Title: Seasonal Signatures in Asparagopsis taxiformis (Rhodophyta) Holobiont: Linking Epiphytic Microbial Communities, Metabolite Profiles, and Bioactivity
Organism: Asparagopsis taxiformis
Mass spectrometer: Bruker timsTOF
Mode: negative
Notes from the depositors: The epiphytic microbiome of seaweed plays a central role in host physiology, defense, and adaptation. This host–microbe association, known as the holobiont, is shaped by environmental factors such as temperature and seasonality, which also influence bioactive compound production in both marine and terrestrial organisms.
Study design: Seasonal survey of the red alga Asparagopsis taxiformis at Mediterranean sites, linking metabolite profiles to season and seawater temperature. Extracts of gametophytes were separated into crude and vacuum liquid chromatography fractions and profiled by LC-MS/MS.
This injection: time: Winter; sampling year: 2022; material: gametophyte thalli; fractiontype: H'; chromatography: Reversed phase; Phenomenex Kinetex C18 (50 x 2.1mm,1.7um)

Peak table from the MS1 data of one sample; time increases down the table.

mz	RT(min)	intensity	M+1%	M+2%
633.4388	10.60	3.2e3	-	-
1081.4987	10.60	2.3e3	-	-
871.5789	10.60	2.1e3	-	-
461.3632	10.60	1.8e3	-	-
899.5491	10.60	1.8e3	-	-
129.0557	10.60	1.5e3	-	-
417.3409	10.63	4.7e3	39	-
919.4458	10.63	3.3e3	-	-
694.3921	10.63	3.3e3	-	-
740.3976	10.63	3.0e3	-	-
721.5464	10.63	2.8e3	-	-
228.8334	10.63	2.7e3	-	-
933.4577	10.63	2.3e3	-	-
885.5436	10.63	1.9e3	-	-
649.3137	10.63	1.5e3	-	-
199.1707	10.63	1.3e3	-	-
734.3103	10.66	4.5e3	-	-
621.4834	10.66	2.1e3	-	-
868.5504	10.66	1.6e3	-	-
872.7022	10.69	4.3e3	-	-
743.5316	10.69	3.6e3	-	-
328.2858	10.69	3.1e3	-	-
832.4881	10.69	2.7e3	-	-
611.3846	10.69	2.4e3	55	-
561.4384	10.69	2.2e3	-	-
931.3628	10.69	2.1e3	-	-
744.6192	10.69	2.0e3	-	-
790.6244	10.69	1.5e3	-	-
531.3738	10.69	1.4e3	-	-
691.5814	10.72	3.7e3	34	-
679.2766	10.72	3.2e3	47	-
872.4856	10.72	3.0e3	-	-
459.3271	10.72	2.9e3	-	-
928.3555	10.72	2.3e3	87	-
967.3410	10.72	2.1e3	-	-
780.5936	10.72	2.1e3	-	-
750.3065	10.72	2.0e3	-	-
549.4241	10.72	1.7e3	-	-
952.3957	10.72	1.6e3	-	-
969.3421	10.72	1.5e3	-	-
732.2954	10.75	3.9e3	-	-
788.6738	10.75	3.4e3	-	-
334.7266	10.75	2.2e3	-	-
930.5210	10.75	2.2e3	-	-
187.8773	10.75	1.9e3	-	-
859.5353	10.78	4.1e3	-	-
182.9890	10.78	3.8e3	-	-
539.3269	10.78	2.8e3	-	-
423.4215	10.78	2.1e3	-	-
118.9184	10.78	2.0e3	-	-
854.5406	10.78	1.6e3	-	-
130.9445	10.78	1.5e3	-	-
906.4103	10.78	1.4e3	-	-
237.0993	10.78	1.4e3	-	-
625.4001	10.78	1.2e3	-	-
931.4226	10.82	3.9e3	54	57
1039.4654	10.82	3.8e3	-	-
1013.6050	10.82	2.5e3	-	-
1027.6215	10.82	2.0e3	-	-
353.3442	10.82	1.5e3	-	-
311.2963	10.82	1.5e3	-	-
908.4728	10.85	1.9e3	-	-
467.2330	10.85	1.5e3	-	-
840.5488	10.85	1.5e3	-	-
824.4839	10.88	4.0e3	60	-
1025.4507	10.88	2.8e3	63	-
743.4506	10.88	2.8e3	-	-
221.0675	10.88	2.8e3	-	-
241.0749	10.91	3.2e3	-	-
669.4106	10.91	3.1e3	-	-
288.7790	10.94	3.6e3	-	-
771.5068	10.94	3.0e3	-	-
900.4233	10.94	2.1e3	-	-
902.4266	10.94	2.0e3	-	-
117.9289	10.94	1.9e3	-	-
901.4464	10.97	4.4e3	-	-
903.4467	10.97	4.4e3	-	-
949.4316	10.97	4.3e3	77	-
723.5623	10.97	4.0e3	-	-
861.4639	10.97	3.5e3	-	-
479.3059	10.97	3.5e3	-	-
948.4259	10.97	3.4e3	-	-
938.4006	10.97	3.3e3	-	-
725.4518	10.97	3.3e3	-	-
759.6188	10.97	3.2e3	70	-
633.2879	10.97	2.6e3	-	-
537.3945	10.97	2.5e3	-	-
332.7287	10.97	2.5e3	-	-
719.6139	10.97	2.5e3	-	-
809.4839	10.97	2.4e3	-	-
220.8298	10.97	2.1e3	-	-
933.4778	10.97	2.0e3	-	-
719.5523	11.00	3.9e3	-	-
738.2203	11.00	3.7e3	-	-
740.2187	11.00	3.4e3	-	-
103.0039	11.00	3.3e3	-	-
718.6038	11.00	3.1e3	-	-
845.6376	11.00	2.8e3	66	-
419.1523	11.00	2.8e3	-	-
765.5566	11.00	2.7e3	-	-
